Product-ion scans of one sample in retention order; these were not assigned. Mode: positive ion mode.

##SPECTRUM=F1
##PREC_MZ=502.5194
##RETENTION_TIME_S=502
m/z;Intensity
88.1133;5
89.0651;3
107.0724;26
289.2804;6
303.2877;8
359.2025;8
359.2212;3
485.3523;19
485.4949;17
502.5212;100

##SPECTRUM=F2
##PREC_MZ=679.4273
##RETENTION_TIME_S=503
m/z;Intensity
455.1794;10
511.2410;70
567.3073;35
616.5968;4
623.3657;36
679.4312;100

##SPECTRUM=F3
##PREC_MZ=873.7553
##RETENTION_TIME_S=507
m/z;Intensity
184.0732;12
815.7009;100
873.7499;21

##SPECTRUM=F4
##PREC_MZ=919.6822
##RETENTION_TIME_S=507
m/z;Intensity
654.6128;5
778.6072;14
837.6829;76
919.6855;100

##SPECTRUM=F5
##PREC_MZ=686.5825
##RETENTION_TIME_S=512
m/z;Intensity
149.0221;32
167.0327;6
205.0833;6
279.1595;41
385.3309;17
391.2843;100
408.3013;5
651.5996;16
669.6019;9

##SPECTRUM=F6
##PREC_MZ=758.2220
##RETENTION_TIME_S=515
m/z;Intensity
147.0655;1
184.0728;6
221.0840;2
281.0507;12
341.0183;5
355.0694;4
415.0356;4
429.0892;7
503.1072;10
758.2225;100

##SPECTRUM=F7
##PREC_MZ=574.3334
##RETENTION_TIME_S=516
m/z;Intensity
149.0224;45
205.0861;35
279.1595;100
296.1854;4
574.3404;5

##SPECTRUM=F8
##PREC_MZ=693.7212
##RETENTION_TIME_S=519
m/z;Intensity
88.1130;27
301.1410;28
302.1444;34
303.1416;22
413.2649;50
414.2719;100
415.2713;77
630.6158;40
658.5806;52
676.5795;17

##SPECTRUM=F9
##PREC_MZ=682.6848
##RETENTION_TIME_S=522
m/z;Intensity
59.0623;9
264.2671;6
553.3419;7
608.3943;6
609.3683;6
609.4093;6
619.6205;23
637.6246;8
665.4597;52
682.6779;100

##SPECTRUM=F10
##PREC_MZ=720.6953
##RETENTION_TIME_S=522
m/z;Intensity
59.0626;5
184.0773;2
264.2693;1
369.3570;3
579.5356;19
619.6215;1
644.6340;4
660.6194;1
703.5795;2
720.6921;100

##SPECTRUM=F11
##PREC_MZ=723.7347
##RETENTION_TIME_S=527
m/z;Intensity
59.0642;6
88.1125;11
369.3549;14
370.3603;20
607.3820;11
618.6271;4
636.6321;6
663.4548;48
706.4974;16
723.7307;100

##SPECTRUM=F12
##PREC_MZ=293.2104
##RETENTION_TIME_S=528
m/z;Intensity
95.0508;2
102.1251;3
121.0631;4
172.9948;2
173.9810;1
187.0278;2
233.0487;1
237.1072;4
251.1387;3
293.2110;100

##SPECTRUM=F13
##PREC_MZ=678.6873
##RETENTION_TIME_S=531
m/z;Intensity
59.0626;8
291.2326;3
580.5267;3
580.5469;2
643.5672;4
660.6570;10
661.4509;6
661.4834;2
661.6559;2
678.6853;100

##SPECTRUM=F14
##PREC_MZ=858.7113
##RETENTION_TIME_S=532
m/z;Intensity
559.4327;7
561.4467;13
563.4661;2
573.4850;4
585.4460;2
587.4753;2
599.5007;6
601.5145;15
841.6927;9
858.7158;100

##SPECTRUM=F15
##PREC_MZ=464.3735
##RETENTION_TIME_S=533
m/z;Intensity
74.0983;85
88.1144;5
431.0754;7
447.1030;10
464.3743;100

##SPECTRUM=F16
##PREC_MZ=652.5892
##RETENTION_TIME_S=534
m/z;Intensity
264.2683;14
265.2719;17
266.2751;7
616.6265;10
634.6413;100
652.5873;5

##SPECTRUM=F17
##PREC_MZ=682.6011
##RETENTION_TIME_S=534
m/z;Intensity
367.3345;4
381.3018;3
383.3156;12
385.3472;25
409.3319;15
577.5192;13
609.4019;4
664.6579;12
665.4604;13
682.6097;100

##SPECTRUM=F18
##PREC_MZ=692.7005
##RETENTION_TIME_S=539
m/z;Intensity
59.0621;4
301.1415;25
302.1431;22
339.2872;6
413.2645;65
414.2683;100
657.5806;9
674.6520;4
692.7023;64

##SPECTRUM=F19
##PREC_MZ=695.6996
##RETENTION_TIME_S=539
m/z;Intensity
88.1124;6
264.2695;8
580.5360;100
614.6284;7
632.6378;32
650.6426;9
660.6070;14

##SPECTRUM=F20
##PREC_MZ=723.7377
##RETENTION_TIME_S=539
m/z;Intensity
74.0998;7
264.2687;6
495.2722;5
607.3964;15
614.6252;6
632.6331;29
650.6367;15
663.4551;64
706.4998;11
723.7297;100

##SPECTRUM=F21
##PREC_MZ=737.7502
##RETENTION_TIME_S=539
m/z;Intensity
59.0652;1
88.1131;19
264.2686;2
614.6083;1
632.6357;12
650.6459;7
702.5775;3
720.5864;1
735.3990;1
737.7509;100

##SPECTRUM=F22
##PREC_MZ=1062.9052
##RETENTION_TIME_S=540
m/z;Intensity
308.2927;5
413.2617;10
672.6287;100
1045.8203;12
1045.8538;5
1062.8906;82

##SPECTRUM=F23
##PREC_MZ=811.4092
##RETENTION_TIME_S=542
m/z;Intensity
184.0730;14
709.3784;31
752.5706;2
811.4084;100

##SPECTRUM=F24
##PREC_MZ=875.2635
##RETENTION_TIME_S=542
m/z;Intensity
59.0615;4
184.0761;1
575.5053;2
577.5133;1
577.5449;1
578.5010;2
787.6026;3
815.5884;2
816.5974;2
875.2684;100

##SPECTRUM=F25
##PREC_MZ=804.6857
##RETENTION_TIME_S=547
m/z;Intensity
184.0731;12
413.2643;36
414.2699;32
573.4995;2
575.5046;3
621.4777;3
621.4978;2
745.4839;7
787.6368;2
804.6819;100

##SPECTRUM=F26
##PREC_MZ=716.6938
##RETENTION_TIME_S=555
m/z;Intensity
59.0627;19
716.6920;100

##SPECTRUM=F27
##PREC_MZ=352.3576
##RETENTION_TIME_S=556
m/z;Intensity
74.0974;25
86.0964;3
279.1032;1
352.3559;100

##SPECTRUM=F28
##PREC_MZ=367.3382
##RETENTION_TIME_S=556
m/z;Intensity
88.1126;73
89.1160;27
133.0994;3
145.0989;6
159.1143;6
322.3125;6
367.3360;100

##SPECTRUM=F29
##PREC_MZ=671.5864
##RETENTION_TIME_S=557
m/z;Intensity
247.2346;6
285.2484;9
303.2249;6
341.3028;8
369.3498;100
370.3292;5
370.3518;5
393.3022;29
636.5945;60
636.6285;23

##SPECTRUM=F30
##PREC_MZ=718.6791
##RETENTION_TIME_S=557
m/z;Intensity
59.0635;54
60.0837;17
184.0722;64
260.2162;15
640.6237;60
641.6379;100
683.5914;17
683.6393;16
700.6716;19
701.7275;24

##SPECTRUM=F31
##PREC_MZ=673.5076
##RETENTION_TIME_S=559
m/z;Intensity
303.2384;5
358.3406;25
638.5797;7
638.6201;100
671.4615;6

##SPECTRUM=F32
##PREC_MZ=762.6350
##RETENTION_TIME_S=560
m/z;Intensity
184.0739;13
463.3778;88
465.3952;100
489.3910;11
491.4096;11
547.4727;9
573.4884;16
601.5204;92
680.6204;59
745.6385;20

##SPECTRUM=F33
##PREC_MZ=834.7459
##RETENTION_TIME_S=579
m/z;Intensity
184.0725;10
523.4695;100
547.4689;4
549.4827;7
561.4557;5
575.5010;6
577.5179;15
603.5387;10
817.6923;18

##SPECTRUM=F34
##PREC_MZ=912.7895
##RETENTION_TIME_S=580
m/z;Intensity
575.5021;22
577.5084;26
597.4870;20
599.5045;27
600.5063;45
601.5108;82
602.5220;44
603.5250;45
613.4769;15
895.7280;100

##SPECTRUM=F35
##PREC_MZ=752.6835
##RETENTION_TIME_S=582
m/z;Intensity
453.3924;11
479.4092;13
481.4226;7
493.4235;6
495.4395;5
507.4388;7
509.4557;5
535.4708;4
577.5168;10
752.6746;100

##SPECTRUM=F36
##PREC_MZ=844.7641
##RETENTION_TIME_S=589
m/z;Intensity
545.4495;28
546.4579;48
547.4642;72
548.4770;54
549.4791;66
598.4866;33
599.4930;60
601.5107;30
603.5266;30
827.7038;100

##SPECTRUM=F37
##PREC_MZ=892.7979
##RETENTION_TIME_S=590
m/z;Intensity
311.2383;9
547.4714;100
571.4741;11
573.4876;25
595.4720;28
597.4851;8
619.4689;7
621.4862;10
647.5032;32
875.7140;34

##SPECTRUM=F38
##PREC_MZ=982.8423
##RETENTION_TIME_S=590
m/z;Intensity
88.1119;6
897.7017;9
900.7104;90
924.7180;19
982.8430;100

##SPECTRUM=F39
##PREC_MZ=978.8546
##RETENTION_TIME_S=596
m/z;Intensity
100.1135;7
102.1279;100
599.5118;6
849.6569;11
918.6425;6
925.8033;15
943.8018;20
943.8227;5
960.8466;12
961.7656;5

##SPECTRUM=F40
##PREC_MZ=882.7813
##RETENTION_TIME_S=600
m/z;Intensity
197.0801;19
561.4883;11
583.4729;11
585.4884;49
587.5029;46
597.4849;30
599.5034;38
601.5179;12
864.8142;17
865.7215;100

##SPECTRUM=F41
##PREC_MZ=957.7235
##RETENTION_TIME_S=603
m/z;Intensity
875.7084;100
899.7156;5
957.7175;68

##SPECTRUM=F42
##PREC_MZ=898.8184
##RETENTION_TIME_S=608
m/z;Intensity
576.5078;14
597.4889;16
598.4926;49
599.4979;66
600.5076;62
601.5123;79
602.5238;59
603.5264;64
863.7422;15
881.7523;100

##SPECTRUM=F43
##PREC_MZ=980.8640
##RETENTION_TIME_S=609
m/z;Intensity
102.1282;13
920.7114;1
945.8640;1
963.7690;1
975.7455;1
980.8554;100

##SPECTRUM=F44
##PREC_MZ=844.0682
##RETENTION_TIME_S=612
m/z;Intensity
184.0715;34
545.4551;88
547.4669;59
548.4639;37
549.4758;29
571.4762;8
572.4753;8
575.5085;8
577.5168;34
599.4971;100

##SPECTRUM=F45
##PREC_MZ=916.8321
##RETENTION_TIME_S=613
m/z;Intensity
88.1131;13
264.2679;1
601.5222;5
603.5346;23
605.5513;28
612.6013;1
615.4981;2
617.5127;2
899.7662;8
916.8223;100

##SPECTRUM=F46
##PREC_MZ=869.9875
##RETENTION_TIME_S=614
m/z;Intensity
264.2726;47
571.4853;50
572.4529;60
573.4901;60
575.4973;59
588.5833;52
597.5034;53
782.5796;45
852.7125;74
853.7285;100

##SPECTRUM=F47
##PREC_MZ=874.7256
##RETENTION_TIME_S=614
m/z;Intensity
574.4918;42
575.4992;74
576.5061;100
577.5090;96
599.5038;32
600.5070;83
601.5101;88
602.5226;30
603.5259;34
857.7504;95

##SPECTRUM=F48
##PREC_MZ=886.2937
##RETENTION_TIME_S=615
m/z;Intensity
264.2682;15
564.5045;18
576.5085;14
577.5104;16
581.8319;48
601.5130;23
613.8970;27
867.8309;100
868.8408;27
886.2999;95

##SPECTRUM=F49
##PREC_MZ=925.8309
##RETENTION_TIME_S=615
m/z;Intensity
599.5063;23
600.5044;39
602.5218;42
603.5259;35
604.5287;40
625.5135;25
626.5133;39
627.5315;50
628.5369;90
908.7779;100

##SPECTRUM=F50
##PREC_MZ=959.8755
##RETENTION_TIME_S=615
m/z;Intensity
102.1279;9
877.7232;100

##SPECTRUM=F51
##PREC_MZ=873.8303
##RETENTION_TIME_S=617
m/z;Intensity
573.4864;46
574.4891;71
575.5007;70
576.5037;97
577.5168;53
578.5203;78
599.5014;67
600.5047;100
602.5202;46
856.7446;94

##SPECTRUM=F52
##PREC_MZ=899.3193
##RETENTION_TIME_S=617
m/z;Intensity
575.5031;9
599.5015;87
600.5068;28
601.5165;100
602.5217;30
603.5327;38
604.5381;12
625.5181;9
881.7584;37
882.7611;26

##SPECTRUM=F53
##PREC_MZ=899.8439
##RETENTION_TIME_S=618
m/z;Intensity
576.5057;19
599.5009;59
600.5045;77
601.5164;62
602.5196;79
603.5342;35
604.5350;47
626.5220;22
864.7515;22
882.7602;100

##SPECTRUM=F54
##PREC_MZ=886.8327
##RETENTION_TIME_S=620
m/z;Intensity
263.2367;6
587.5023;83
589.5171;100
591.5319;12
599.5027;60
601.5175;79
603.5342;13
613.5168;6
851.7482;8
869.7591;60

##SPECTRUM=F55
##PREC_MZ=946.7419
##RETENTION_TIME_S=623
m/z;Intensity
88.1129;100
89.1156;18
116.1427;4
946.7352;80

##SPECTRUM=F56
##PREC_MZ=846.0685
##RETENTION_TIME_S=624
m/z;Intensity
184.0783;35
547.4829;100
548.4758;30
549.4678;30
588.5875;31
600.5209;79
601.5278;21
758.5560;47
828.7999;37
828.8344;49

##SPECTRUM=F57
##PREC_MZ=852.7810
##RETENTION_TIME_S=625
m/z;Intensity
552.5083;6
553.5068;10
554.5079;6
555.5195;5
576.5077;4
577.5148;13
578.5113;18
579.5187;15
580.5281;3
852.7783;100

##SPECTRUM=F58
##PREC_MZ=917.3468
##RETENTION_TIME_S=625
m/z;Intensity
611.8804;20
612.8850;99
613.8919;76
614.8952;13
917.3456;100

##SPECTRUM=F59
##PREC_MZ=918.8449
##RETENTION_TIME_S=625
m/z;Intensity
612.8860;11
613.8906;100
614.8958;42
918.8517;7

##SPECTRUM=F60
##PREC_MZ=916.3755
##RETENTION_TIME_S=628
m/z;Intensity
610.8739;14
611.8791;100
612.8860;93
613.8919;44
614.8946;6

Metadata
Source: Homo sapiens
Run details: treatment: subcutaneous leptin; method: positive mode QTOF; material: serum; time: 1 month; clinical group: fatty liver disease (NAFLD)
Title: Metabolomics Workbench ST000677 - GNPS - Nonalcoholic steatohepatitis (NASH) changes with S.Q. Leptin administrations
